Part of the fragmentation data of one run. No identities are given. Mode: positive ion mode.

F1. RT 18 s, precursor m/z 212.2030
122.078=85.30
138.122=10.85
140.175=51.86
141.105=36.87
143.114=9.09
162.030=29.08
180.164=60.50
194.235=100.00
195.246=47.58

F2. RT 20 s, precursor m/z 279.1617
93.074=33.47
105.993=35.06
137.955=40.43
146.170=36.20
149.025=65.12
161.969=42.34
185.810=38.57
220.972=100.00
223.809=45.16
234.282=36.18

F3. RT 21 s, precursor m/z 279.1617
106.985=6.37
127.144=7.53
131.135=3.87
149.008=32.10
165.154=6.47
166.993=2.03
187.103=3.72
189.029=2.09
196.876=13.57
205.038=100.00
219.261=12.93
223.099=17.27
243.194=16.98
261.302=22.00

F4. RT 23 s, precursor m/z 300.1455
111.070=12.12
141.076=5.19
200.175=15.98
225.271=26.93
229.291=5.06
236.907=9.96
253.202=12.74
256.086=6.30
273.291=16.20
281.256=16.61
282.305=43.16
283.243=100.00

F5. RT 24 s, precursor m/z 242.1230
155.920=13.85
157.120=3.86
170.012=8.43
195.774=7.62
198.243=20.48
201.034=4.38
207.198=35.60
223.282=15.89
225.129=100.00

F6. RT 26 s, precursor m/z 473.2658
209.925=87.30
278.863=5.36
308.952=23.51
311.163=4.48
315.116=6.83
318.917=22.20
328.175=29.54
341.328=27.64
357.280=16.42
371.962=10.34
379.359=17.99
387.319=28.64
388.320=31.84
389.044=46.24
391.050=30.91
397.446=5.30
401.009=25.05
409.148=31.71
411.301=15.93
413.180=16.37
415.263=35.30
416.316=100.00
438.318=25.83
444.022=17.63
455.899=12.66
456.511=38.43
473.266=32.52

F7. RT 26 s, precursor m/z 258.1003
90.861=1.53
93.112=1.44
150.901=1.53
167.846=1.48
258.097=100.00

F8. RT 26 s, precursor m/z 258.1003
97.110=4.53
157.207=28.05
198.173=37.57
213.236=17.99
240.190=100.00
241.168=13.87

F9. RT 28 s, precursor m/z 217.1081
111.039=18.55
123.136=23.21
129.066=14.92
155.109=100.00
173.081=94.38
199.213=64.99

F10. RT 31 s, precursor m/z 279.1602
108.100=37.61
137.148=42.89
212.975=33.67
220.972=100.00
237.894=40.54
259.183=38.59
269.854=39.86
271.783=42.40
271.837=36.43

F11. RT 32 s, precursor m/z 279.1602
75.093=2.91
95.002=7.59
115.142=2.56
118.856=3.62
121.098=5.81
131.003=12.79
149.105=13.22
151.127=3.72
161.144=8.21
196.912=3.97
204.089=16.21
205.120=100.00
219.262=20.91
221.033=24.41
260.124=23.68
261.256=49.93

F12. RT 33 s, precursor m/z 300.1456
96.003=9.09
107.943=6.97
125.107=23.71
140.875=24.16
158.968=11.51
169.118=9.39
179.116=10.02
194.972=5.21
223.161=21.69
227.079=15.11
240.243=13.16
241.230=30.37
254.206=4.46
282.311=77.25
283.308=100.00

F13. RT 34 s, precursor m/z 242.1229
112.135=24.16
123.142=26.59
149.130=14.79
160.146=23.45
182.178=47.68
214.202=31.76
225.268=100.00

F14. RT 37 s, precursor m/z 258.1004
105.958=1.46
132.152=1.36
134.990=1.42
194.076=1.55
258.097=100.00

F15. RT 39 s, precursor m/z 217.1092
111.044=8.67
125.972=2.14
134.896=2.11
155.071=26.29
173.081=25.85
199.096=4.58
217.107=100.00

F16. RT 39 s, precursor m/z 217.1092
129.152=3.98
155.174=58.40
157.060=12.85
173.222=61.77
175.894=13.68
199.178=100.00

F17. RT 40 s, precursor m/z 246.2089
186.225=20.36
190.239=5.51
213.295=47.78
228.401=100.00

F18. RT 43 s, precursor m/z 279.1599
149.078=24.68
163.057=4.10
164.192=2.18
175.061=5.95
205.094=100.00
221.197=16.56
235.226=2.86
261.264=20.28

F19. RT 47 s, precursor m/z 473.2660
149.099=11.22
177.168=28.86
255.267=28.42
294.329=13.48
299.107=15.30
299.770=11.63
303.105=6.22
319.144=4.58
329.359=14.64
341.308=16.33
357.288=5.32
360.204=17.53
371.001=27.78
374.923=11.02
379.224=27.10
382.682=10.41
388.096=9.84
405.178=19.37
406.405=43.04
413.216=100.00
417.359=12.18
438.341=23.16
441.384=71.63
455.350=71.29
456.352=49.90

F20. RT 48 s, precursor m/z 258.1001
111.072=1.39
115.961=2.21
130.175=1.51
169.812=1.32
258.097=100.00

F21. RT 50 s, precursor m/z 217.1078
111.088=6.85
129.136=9.12
130.084=3.89
155.107=45.48
173.150=77.29
199.121=100.00

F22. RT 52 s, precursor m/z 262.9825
105.023=100.00
134.985=11.85
145.105=16.77
151.061=20.12
166.034=2.39
206.201=19.75
207.243=2.44
221.275=15.26
221.954=9.55
235.183=4.68
245.199=75.05

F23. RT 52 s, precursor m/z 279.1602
124.027=34.47
152.104=34.67
196.871=31.19
220.971=100.00

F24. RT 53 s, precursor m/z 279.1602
94.893=3.37
113.115=2.51
145.072=4.74
149.117=48.24
163.118=6.64
165.142=7.30
166.983=3.20
169.200=4.92
205.178=100.00
221.085=9.96
223.174=15.83
247.273=5.99
251.255=16.94
261.261=48.68

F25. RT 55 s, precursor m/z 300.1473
100.101=12.08
113.128=6.40
198.112=3.57
214.951=6.27
240.065=30.49
257.200=5.69
282.208=100.00
283.287=51.42

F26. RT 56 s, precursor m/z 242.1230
198.059=12.01
207.140=11.74
224.212=100.00
225.270=80.37

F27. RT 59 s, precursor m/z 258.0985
133.037=1.59
258.097=100.00

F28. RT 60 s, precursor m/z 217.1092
107.056=5.23
111.037=19.60
129.056=6.43
143.061=7.08
155.117=100.00
173.059=96.73
199.138=87.70

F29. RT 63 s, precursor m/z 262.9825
83.110=16.28
104.968=100.00
117.115=13.28
132.044=18.49
135.064=42.65
149.189=28.74
165.168=5.09
181.122=29.05
189.150=17.47
192.235=15.31
199.139=9.03
205.099=31.30
217.145=26.76
245.216=64.45
246.224=19.37

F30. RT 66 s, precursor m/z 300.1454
101.041=13.35
180.163=9.99
189.238=5.45
195.153=12.17
199.013=11.29
215.100=8.85
226.129=8.91
234.018=38.96
254.063=2.06
254.845=22.85
259.184=13.94
268.289=65.43
273.288=15.38
282.228=24.84
283.153=100.00

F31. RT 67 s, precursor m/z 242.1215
132.152=33.84
142.142=6.58
152.159=15.73
166.201=18.05
207.084=9.75
214.131=11.51
217.843=5.59
224.207=100.00
225.251=62.65

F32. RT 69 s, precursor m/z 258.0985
112.961=1.66
143.168=1.55
143.177=1.55
164.154=1.64
242.227=1.58
258.097=100.00

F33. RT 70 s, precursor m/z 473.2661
181.125=34.42
332.864=12.66
341.116=20.57
343.176=33.20
346.997=6.66
357.198=85.60
358.324=40.16
361.335=11.22
367.043=24.40
391.421=6.31
392.028=25.95
399.317=48.80
413.366=55.37
415.046=77.83
415.764=4.31
455.233=6.12
456.310=100.00

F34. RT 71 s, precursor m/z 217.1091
111.041=24.26
122.850=4.75
129.056=5.32
135.146=9.94
155.047=87.26
158.034=15.75
172.996=60.99
199.134=100.00
200.147=4.98

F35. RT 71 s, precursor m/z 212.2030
100.026=9.89
128.016=7.14
136.070=100.00
138.112=10.38
141.984=27.71
153.163=20.35
167.199=15.14
169.153=9.77
178.024=8.83
194.164=77.39
195.247=8.24

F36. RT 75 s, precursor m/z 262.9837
105.103=92.82
145.132=3.68
193.230=9.75
214.261=8.36
221.125=5.10
227.190=7.62
233.162=42.75
235.968=38.11
245.290=100.00
248.226=11.43

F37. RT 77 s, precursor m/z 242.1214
58.003=7.32
81.116=21.11
152.988=3.14
156.918=6.38
169.115=16.61
183.178=17.09
205.162=7.81
207.162=74.02
208.254=6.97
224.230=100.00
225.181=67.24

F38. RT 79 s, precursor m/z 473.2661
122.152=3.32
123.048=3.02
195.071=18.64
211.044=17.63
242.849=26.78
249.060=16.44
251.154=8.67
265.165=13.71
299.169=30.81
323.103=22.30
345.147=25.10
356.325=7.36
388.741=100.00
391.025=10.28
400.841=11.64
413.182=51.07
415.150=79.49
428.706=15.54
429.865=21.13
454.460=25.27
455.733=38.06

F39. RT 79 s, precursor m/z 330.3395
102.028=1.00
107.103=1.20
137.031=1.16
145.104=1.27
157.021=1.02
164.207=1.00
166.876=1.20
170.209=0.98
186.059=2.61
267.302=1.09
270.931=1.07
330.337=100.00

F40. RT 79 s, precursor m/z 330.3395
57.070=16.16
106.062=23.35
118.097=10.38
129.027=17.97
135.930=12.43
137.012=57.52
139.114=6.34
175.077=8.58
177.156=11.22
185.101=15.16
196.162=14.38
227.180=49.95
232.285=24.52
237.216=28.56
238.249=14.34
243.137=17.65
247.936=28.96
251.085=5.46
251.952=100.00
253.964=29.93
255.211=52.34
256.205=17.02
257.285=15.65
269.251=78.12
270.283=10.96
271.252=22.06
303.019=6.82
312.331=57.96
313.316=30.05

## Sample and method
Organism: Homo sapiens
MS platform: LTQ Orbitrap Velos
Strain: HEK293T
Treatment: viral protein NSP5 C145A mutant plasmid
Material: cells
Time: 48 h
Study: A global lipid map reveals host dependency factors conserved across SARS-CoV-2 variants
